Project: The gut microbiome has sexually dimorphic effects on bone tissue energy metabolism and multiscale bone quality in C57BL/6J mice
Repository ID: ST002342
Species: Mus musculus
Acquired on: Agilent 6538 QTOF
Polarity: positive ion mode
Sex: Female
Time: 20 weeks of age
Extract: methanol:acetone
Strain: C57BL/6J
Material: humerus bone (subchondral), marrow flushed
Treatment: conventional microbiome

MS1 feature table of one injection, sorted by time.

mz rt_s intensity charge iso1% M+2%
425.210 1012 1.0e3 - - -
114.088 1014 9.7e2 - - -
110.941 1015 2.4e3 - - -
134.891 1015 1.6e3 - - -
152.901 1015 1.2e3 - - -
120.968 1016 3.7e3 - - -
239.234 1016 1.3e3 - - -
217.097 1018 3.9e3 - - -
108.957 1018 2.5e3 - - -
215.119 1018 1.7e3 - - -
100.939 1018 1.6e3 - - -
178.024 1020 1.2e3 - - -
224.909 1020 1.1e3 - - -
134.093 1022 9.9e2 - - -
161.981 1023 1.3e3 - - -
218.915 1024 1.3e3 - - -
250.174 1024 1.2e3 - - -
147.028 1026 3.4e3 - - -
108.961 1026 2.4e3 - - -
114.914 1026 1.5e3 - - -
295.188 1026 1.1e3 - - -
111.943 1027 1.4e3 - - -
320.893 1027 1.0e3 - - -
240.958 1030 1.7e3 - - -
138.961 1030 1.1e3 - - -
141.953 1031 3.0e3 - - -
137.106 1031 2.0e3 - - -
305.154 1031 2.0e3 - - -
110.945 1031 1.8e3 - - -
108.957 1033 2.9e3 - - -
215.119 1033 1.7e3 - - -
152.901 1033 1.5e3 - - -
193.991 1033 1.4e3 - - -
126.062 1033 1.4e3 - - -
112.046 1033 1.3e3 - - -
114.088 1034 9.7e2 - - -
231.905 1035 2.1e3 - - -
195.909 1035 1.8e3 - - -
125.960 1035 9.3e2 - - -
244.915 1038 4.3e3 - - -
248.893 1038 1.2e3 - - -
105.008 1039 1.3e3 - - -
160.176 1039 1.3e3 - - -
158.959 1041 1.3e3 - - -
148.906 1042 1.4e3 - - -
266.954 1043 1.1e3 - - -
102.088 1045 1.2e3 - - -
126.965 1046 2.0e3 - - -
297.164 1046 1.5e3 - - -
149.042 1046 1.4e3 - - -
174.143 1048 2.9e3 - - -
168.933 1049 3.3e3 - - -
111.940 1049 2.3e3 - - -
220.927 1049 1.6e3 - - -
250.174 1049 1.1e3 - - -
132.099 1050 2.2e3 - - -
108.077 1050 1.5e3 - - -
100.074 1050 1.3e3 - - -
120.949 1053 1.6e3 - - -
231.900 1053 1.4e3 - - -
134.988 1053 1.1e3 - - -
120.968 1054 4.4e3 - - -
134.891 1054 2.2e3 - - -
100.939 1056 2.5e3 - - -
240.958 1056 1.7e3 - - -
208.906 1056 1.2e3 - - -
290.938 1057 8.9e2 - - -
218.915 1058 1.4e3 - - -
231.249 1058 1.0e3 - - -
99.998 1060 2.3e3 - - -
193.972 1060 1.7e3 - - -
205.905 1060 1.1e3 - - -
148.906 1063 1.6e3 - - -
143.995 1064 2.2e3 - - -
123.007 1064 1.6e3 - - -
369.345 1064 1.1e3 - - -
102.127 1065 1.5e3 - - -
130.155 1065 1.4e3 - - -
149.042 1065 1.1e3 - - -
132.063 1067 2.2e3 - - -
106.047 1067 2.0e3 - - -
114.914 1067 1.4e3 - - -
158.959 1067 1.2e3 - - -
231.905 1068 1.7e3 - - -
1521.955 1068 1.4e3 - - -
110.974 1068 1.3e3 - - -
158.976 1069 2.7e3 - - -
111.943 1069 1.5e3 - - -
178.024 1069 1.5e3 - - -
1559.910 1069 1.5e3 - - -
118.907 1071 2.6e3 - - -
270.912 1071 2.0e3 - - -
133.004 1071 1.3e3 - - -
132.071 1071 1.2e3 - - -
158.963 1072 1.7e3 - - -
305.239 1073 1.6e3 - - -
193.923 1075 2.4e3 - - -
121.968 1075 1.3e3 - - -
301.134 1076 1.8e3 - - -
113.939 1076 1.7e3 - - -
193.928 1076 1.6e3 - - -
111.011 1078 1.6e3 - - -
285.276 1079 3.2e3 - - -
297.164 1080 1.7e3 - - -
105.940 1080 1.7e3 - - -
1543.932 1080 1.3e3 - - -
295.188 1080 1.1e3 - - -
126.062 1082 1.7e3 - - -
108.077 1082 1.5e3 - - -
217.097 1083 3.9e3 - - -
231.905 1083 1.6e3 - - -
105.008 1083 1.4e3 - - -
226.901 1084 2.2e3 - - -
1259.930 1084 1.7e3 - - -
204.884 1084 1.6e3 - - -
124.036 1084 1.3e3 - - -
134.988 1084 1.0e3 - - -
138.097 1086 2.7e3 - - -
108.957 1087 4.3e3 - - -
220.927 1087 1.9e3 - - -
133.004 1087 1.5e3 - - -
425.210 1087 1.4e3 - - -
193.972 1087 1.3e3 - - -
205.905 1087 1.1e3 - - -
149.935 1087 1.1e3 - - -
150.123 1087 1.1e3 - - -
120.949 1088 1.7e3 - - -
106.062 1088 1.6e3 - - -
111.943 1090 1.6e3 - - -
146.077 1090 1.4e3 - - -
158.959 1091 1.7e3 - - -
111.011 1091 1.3e3 - - -
218.915 1091 1.3e3 - - -
220.932 1093 2.5e3 - - -
110.056 1093 1.5e3 - - -
105.940 1093 1.5e3 - - -
130.155 1093 1.2e3 - - -
245.095 1093 1.0e3 - - -
118.907 1094 2.6e3 - - -
160.982 1094 2.3e3 - - -
138.961 1094 1.7e3 - - -
127.020 1094 1.1e3 - - -
120.968 1097 6.8e3 - - -
150.912 1098 1.7e3 - - -
137.106 1099 1.9e3 - - -
111.965 1101 1.4e3 - - -
305.154 1101 1.3e3 - - -
243.936 1101 1.2e3 - - -
140.956 1102 9.7e3 - - -
181.981 1102 7.0e3 - - -
126.957 1102 1.8e3 - - -
191.938 1102 1.5e3 - - -
285.271 1103 2.8e3 - - -
123.962 1106 6.7e3 - - -
294.896 1106 2.2e3 - - -
158.959 1106 1.8e3 - - -
127.020 1108 1.3e3 - - -
217.103 1109 4.5e3 - - -
134.891 1109 3.2e3 - - -
201.883 1109 1.5e3 - - -
205.905 1109 1.1e3 - - -
217.097 1110 3.9e3 - - -
245.095 1110 1.1e3 - - -
142.958 1112 1.7e3 - - -
208.906 1113 1.6e3 - - -
102.127 1113 1.5e3 - - -
162.903 1113 1.1e3 - - -
124.012 1114 3.0e3 - - -
148.906 1114 1.6e3 - - -
132.099 1116 1.5e3 - - -
132.936 1116 1.3e3 - - -
152.901 1117 3.4e3 - - -
126.997 1117 2.2e3 - - -
150.933 1117 1.6e3 - - -
226.906 1118 1.9e3 - - -
381.291 1118 1.6e3 - - -
141.957 1120 9.8e3 - - -
178.024 1120 1.8e3 - - -
110.970 1120 1.7e3 - - -
135.001 1120 1.2e3 - - -
118.907 1121 3.3e3 - - -
176.986 1121 1.7e3 - - -
305.154 1121 1.3e3 - - -
231.905 1122 1.5e3 - - -
133.004 1124 1.6e3 - - -
114.914 1124 1.2e3 - - -
214.915 1125 4.2e3 - - -
191.938 1125 2.0e3 - - -
150.912 1125 1.8e3 - - -
116.973 1127 4.9e3 - - -
109.987 1127 3.0e3 - - -
150.929 1127 1.5e3 - - -
295.188 1127 1.2e3 - - -
132.063 1128 2.2e3 - - -
266.954 1128 1.9e3 - - -
193.972 1128 1.3e3 - - -
111.965 1129 1.9e3 - - -
168.951 1131 3.4e3 - - -
231.249 1131 1.7e3 - - -
193.928 1132 3.7e3 - - -
110.056 1132 1.6e3 - - -
176.982 1132 1.3e3 - - -
193.923 1133 2.6e3 - - -
149.042 1133 1.7e3 - - -
1559.910 1133 1.5e3 - - -
220.860 1133 1.3e3 - - -
172.861 1135 1.8e3 - - -
270.912 1135 1.8e3 - - -
224.909 1135 1.3e3 - - -
305.148 1135 1.2e3 - - -
110.941 1136 5.0e3 - - -
137.962 1136 3.5e3 - - -
220.932 1136 2.3e3 - - -
116.947 1136 1.1e3 - - -
104.051 1136 9.2e2 - - -
172.856 1137 2.1e3 - - -
158.959 1137 2.0e3 - - -
301.134 1137 1.6e3 - - -
305.239 1137 1.2e3 - - -
118.991 1137 1.1e3 - - -
128.948 1139 3.5e3 - - -
1243.958 1139 2.6e3 - - -
1543.939 1139 1.5e3 - - -
115.975 1140 4.0e3 - - -
114.985 1140 1.7e3 - - -
133.008 1140 1.4e3 - - -
142.945 1142 2.0e3 - - -
130.155 1142 1.7e3 - - -
208.911 1142 1.4e3 - - -
132.099 1142 1.3e3 - - -
166.936 1143 3.5e3 - - -
1259.932 1143 2.2e3 - - -
240.958 1144 1.9e3 - - -
245.095 1144 1.4e3 - - -
100.928 1146 8.6e3 - - -
158.946 1146 2.0e3 - - -
150.929 1146 1.6e3 - - -
156.957 1146 1.6e3 - - -
230.884 1147 5.0e3 - - -
158.972 1147 3.4e3 - - -
231.905 1147 1.6e3 - - -
215.119 1147 1.5e3 - - -
192.937 1148 4.9e3 - - -
132.899 1148 3.6e3 - - -
123.007 1148 3.1e3 - - -
102.127 1148 1.5e3 - - -
177.950 1148 1.3e3 - - -
193.923 1150 3.4e3 - - -
116.958 1150 1.4e3 - - -
131.927 1152 8.2e3 - - -
107.947 1152 7.6e3 - - -
204.889 1152 1.5e3 - - -
124.986 1152 1.1e3 - - -
277.210 1152 1.1e3 - - -
195.909 1154 2.8e3 - - -
240.953 1154 2.5e3 - - -
105.940 1154 2.0e3 - - -
115.956 1155 8.8e3 - - -
174.148 1155 2.4e3 - - -
193.972 1155 1.9e3 - - -
196.962 1155 1.2e3 - - -
305.148 1155 1.1e3 - - -
110.005 1157 3.5e3 - - -
105.008 1157 1.9e3 - - -
111.011 1157 1.4e3 - - -
117.931 1158 3.3e3 - - -
111.943 1158 2.6e3 - - -
246.857 1158 2.4e3 - - -
294.896 1158 1.8e3 - - -
146.077 1159 1.4e3 - - -
1521.953 1159 1.3e3 - - -
136.996 1161 6.4e3 - - -
116.928 1161 4.4e3 - - -
116.992 1161 2.7e3 - - -
150.933 1161 2.1e3 - - -
138.101 1161 2.0e3 - - -
177.950 1161 1.3e3 - - -
108.957 1162 3.7e3 - - -
120.903 1162 1.6e3 - - -
164.992 1163 2.7e3 - - -
145.925 1163 1.4e3 - - -
114.955 1165 4.6e3 - - -
134.891 1165 4.3e3 - - -
193.928 1165 3.2e3 - - -
381.291 1165 1.7e3 - - -
158.976 1166 4.1e3 - - -
107.006 1166 3.0e3 - - -
102.951 1166 2.3e3 - - -
121.968 1166 1.5e3 - - -
1543.934 1166 1.2e3 - - -
116.947 1166 1.1e3 - - -
141.953 1167 8.3e3 - - -
132.936 1167 2.0e3 - - -
172.856 1167 1.8e3 - - -
100.074 1167 1.7e3 - - -
128.960 1167 1.6e3 - - -
123.054 1169 3.7e3 - - -
139.002 1169 2.1e3 - - -
297.164 1169 1.5e3 - - -
204.889 1169 1.3e3 - - -
120.078 1170 1.3e3 - - -
277.210 1172 1.3e3 - - -
305.239 1172 1.3e3 - - -
104.051 1172 9.9e2 - - -
122.946 1173 6.4e3 - - -
110.056 1173 2.3e3 - - -
150.929 1173 2.1e3 - - -
126.062 1173 1.6e3 - - -
120.952 1173 1.4e3 - - -
120.968 1174 7.9e3 - - -
100.939 1174 4.3e3 - - -
134.988 1174 2.4e3 - - -
138.097 1174 1.9e3 - - -
105.008 1174 1.2e3 - - -
100.953 1176 7.8e3 - - -
111.943 1176 2.5e3 - - -
109.099 1176 1.7e3 - - -
126.965 1177 2.1e3 - - -
208.906 1177 2.0e3 - - -
425.210 1177 1.1e3 - - -
217.097 1178 3.9e3 - - -
133.924 1180 3.4e3 - - -
125.087 1181 2.0e3 - - -
120.949 1181 1.8e3 - - -
114.914 1181 1.5e3 - - -
133.008 1181 1.3e3 - - -
295.188 1181 1.1e3 - - -
102.127 1182 1.8e3 - - -
123.027 1182 1.3e3 - - -
126.997 1184 1.4e3 - - -
140.981 1184 1.3e3 - - -
102.937 1185 3.9e3 - - -
136.057 1185 3.9e3 - - -
285.276 1185 2.6e3 - - -
138.961 1185 1.8e3 - - -
201.883 1187 1.9e3 - - -
110.970 1187 1.9e3 - - -
305.154 1187 1.4e3 - - -
113.939 1187 1.4e3 - - -
342.231 1187 1.2e3 - - -
1221.977 1188 2.3e3 - - -
105.940 1188 1.8e3 - - -
141.957 1189 8.7e3 - - -
175.915 1189 3.4e3 - - -
124.986 1189 1.1e3 - - -
142.970 1191 2.5e3 - - -
138.101 1191 1.5e3 - - -
148.906 1191 1.4e3 - - -
193.923 1193 3.3e3 - - -
110.974 1193 1.5e3 - - -
217.097 1195 3.7e3 - - -
132.099 1195 1.4e3 - - -
123.027 1195 1.1e3 - - -
126.124 1196 2.1e3 - - -
113.935 1196 1.5e3 - - -
130.998 1197 3.4e3 - - -
231.905 1197 1.1e3 - - -
240.953 1199 2.1e3 - - -
174.947 1199 1.0e3 - - -
226.901 1202 1.8e3 - - -
150.912 1202 1.7e3 - - -
294.896 1202 1.6e3 - - -
243.936 1202 1.6e3 - - -
153.000 1202 1.4e3 - - -
1543.938 1202 1.4e3 - - -
102.053 1203 4.0e3 - - -
125.984 1204 2.3e3 - - -
111.965 1204 1.7e3 - - -
305.154 1204 1.7e3 - - -
138.097 1204 1.7e3 - - -
245.095 1204 1.2e3 - - -
178.024 1206 2.1e3 - - -
120.078 1207 1.9e3 - - -
158.959 1207 1.6e3 - - -
295.188 1207 1.5e3 - - -
239.234 1207 1.4e3 - - -
134.940 1210 3.0e3 - - -
161.977 1210 2.6e3 - - -
110.956 1210 2.1e3 - - -
191.938 1210 1.7e3 - - -
270.912 1210 1.4e3 - - -
297.164 1210 1.2e3 - - -
123.027 1210 1.2e3 - - -
248.893 1210 1.2e3 - - -
353.263 1211 3.2e3 - - -
128.960 1211 1.6e3 - - -
112.987 1212 2.1e3 - - -
267.113 1214 1.4e3 - - -
126.062 1214 1.2e3 - - -
217.103 1215 4.0e3 - - -
111.940 1215 2.2e3 - - -
172.856 1215 1.6e3 - - -
193.972 1215 1.3e3 - - -
142.945 1216 1.7e3 - - -
204.889 1216 1.7e3 - - -
109.099 1216 1.4e3 - - -
138.994 1218 3.1e3 - - -
217.097 1219 3.9e3 - - -
140.981 1219 1.4e3 - - -
138.961 1219 1.2e3 - - -
